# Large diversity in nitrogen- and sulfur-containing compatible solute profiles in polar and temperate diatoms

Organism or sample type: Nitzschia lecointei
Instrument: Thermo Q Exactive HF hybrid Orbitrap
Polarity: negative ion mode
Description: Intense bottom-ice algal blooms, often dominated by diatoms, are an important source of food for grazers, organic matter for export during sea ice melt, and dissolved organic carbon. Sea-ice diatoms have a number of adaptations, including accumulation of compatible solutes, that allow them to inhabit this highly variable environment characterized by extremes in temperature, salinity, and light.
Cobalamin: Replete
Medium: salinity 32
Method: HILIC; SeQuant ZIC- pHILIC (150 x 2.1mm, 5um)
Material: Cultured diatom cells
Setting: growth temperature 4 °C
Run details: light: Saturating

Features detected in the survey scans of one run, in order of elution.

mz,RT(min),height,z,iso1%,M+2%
95.979,14.74,2.0e5,-,-,-
122.035,14.75,3.2e5,-,-,-
60.957,14.75,2.8e5,-,-,-
249.970,14.75,1.4e5,-,-,-
113.035,14.75,1.2e5,-,-,-
148.952,14.75,1.0e5,-,-,-
163.062,14.77,5.2e5,-,-,-
137.035,14.77,1.6e5,-,-,-
185.083,14.77,1.2e5,-,-,-
164.082,14.77,1.0e5,-,-,-
148.051,14.79,6.7e5,-,-,-
121.051,14.79,6.6e5,-,-,-
157.051,14.79,6.5e5,-,-,-
171.067,14.79,6.2e5,-,-,-
134.035,14.79,5.1e5,-,-,-
133.051,14.79,4.6e5,-,-,-
150.066,14.79,4.5e5,-,-,-
186.078,14.79,3.7e5,-,-,-
147.067,14.79,3.5e5,-,-,-
162.067,14.79,3.0e5,-,-,-
202.073,14.79,3.0e5,-,-,-
187.062,14.79,3.0e5,-,-,-
144.056,14.79,2.8e5,-,-,-
189.078,14.79,2.8e5,-,-,-
133.040,14.79,2.5e5,-,-,-
216.089,14.79,2.5e5,-,-,-
172.062,14.79,2.4e5,-,-,-
146.072,14.79,2.4e5,-,-,-
160.051,14.79,2.3e5,-,-,-
198.078,14.79,2.3e5,-,-,-
119.024,14.79,2.2e5,-,-,-
173.083,14.79,2.2e5,-,-,-
190.073,14.79,2.1e5,-,-,-
93.008,14.79,2.0e5,-,-,-
227.453,14.79,2.0e5,-,-,-
116.024,14.79,1.8e5,-,-,-
146.035,14.79,1.7e5,-,-,-
210.078,14.79,1.7e5,-,-,-
96.056,14.79,1.5e5,-,-,-
114.935,14.79,1.4e5,-,-,-
161.046,14.79,1.3e5,-,-,-
94.029,14.79,1.3e5,-,-,-
143.107,14.79,1.1e5,-,-,-
164.046,14.79,1.0e5,-,-,-
68.013,14.80,6.3e5,-,-,-
92.024,14.80,6.2e5,-,-,-
82.029,14.80,5.8e5,-,-,-
136.051,14.80,5.7e5,-,-,-
159.067,14.80,4.9e5,-,-,-
61.003,14.80,4.6e5,-,-,-
107.024,14.80,4.2e5,-,-,-
123.055,14.80,4.1e5,-,-,-
95.024,14.80,4.0e5,-,-,-
66.009,14.80,3.8e5,-,-,-
111.055,14.80,3.7e5,-,-,-
110.035,14.80,3.6e5,-,-,-
108.019,14.80,3.4e5,-,-,-
124.051,14.80,3.1e5,-,-,-
138.066,14.80,3.1e5,-,-,-
61.005,14.80,2.9e5,-,-,-
60.979,14.80,2.8e5,-,-,-
121.040,14.80,2.7e5,-,-,-
99.019,14.80,2.4e5,-,-,-
125.035,14.80,2.2e5,-,-,-
87.019,14.80,1.0e5,-,-,-
61.027,14.82,3.0e5,-,-,-
65.997,14.82,3.0e5,-,-,-
94.004,14.82,1.6e5,-,-,-
150.030,14.82,1.4e5,-,-,-
84.008,14.82,1.3e5,-,-,-
108.056,14.82,1.2e5,-,-,-
152.046,14.82,1.1e5,-,-,-
115.039,14.83,1.3e5,-,-,-
222.915,14.83,8.2e4,-,-,-
60.947,14.85,3.7e5,-,-,-
65.013,14.87,6.9e5,-,-,-
108.039,14.87,9.9e4,-,-,-
75.993,14.88,1.3e5,-,-,-
60.869,14.90,5.1e5,-,-,-
237.125,14.93,1.3e5,-,-,-
112.998,14.93,1.2e5,-,-,-
301.163,14.93,1.1e5,-,-,-
214.080,14.95,2.0e5,-,-,-
173.083,14.96,1.8e5,-,-,-
275.089,14.96,8.8e4,-,-,-
61.027,14.98,2.8e5,-,-,-
95.024,14.99,4.0e5,-,-,-
97.040,14.99,2.1e5,-,-,-
96.056,14.99,1.6e5,-,-,-
64.000,14.99,1.4e5,-,-,-
146.035,14.99,1.0e5,-,-,-
114.935,15.01,1.6e5,-,-,-
157.012,15.01,1.2e5,-,-,-
96.976,15.01,1.0e5,-,-,-
127.050,15.01,8.7e4,-,-,-
90.009,15.03,3.6e5,-,-,-
214.081,15.03,2.1e5,-,-,-
60.869,15.04,5.8e5,-,-,-
72.008,15.04,1.3e5,-,-,-
172.976,15.04,1.1e5,-,-,-
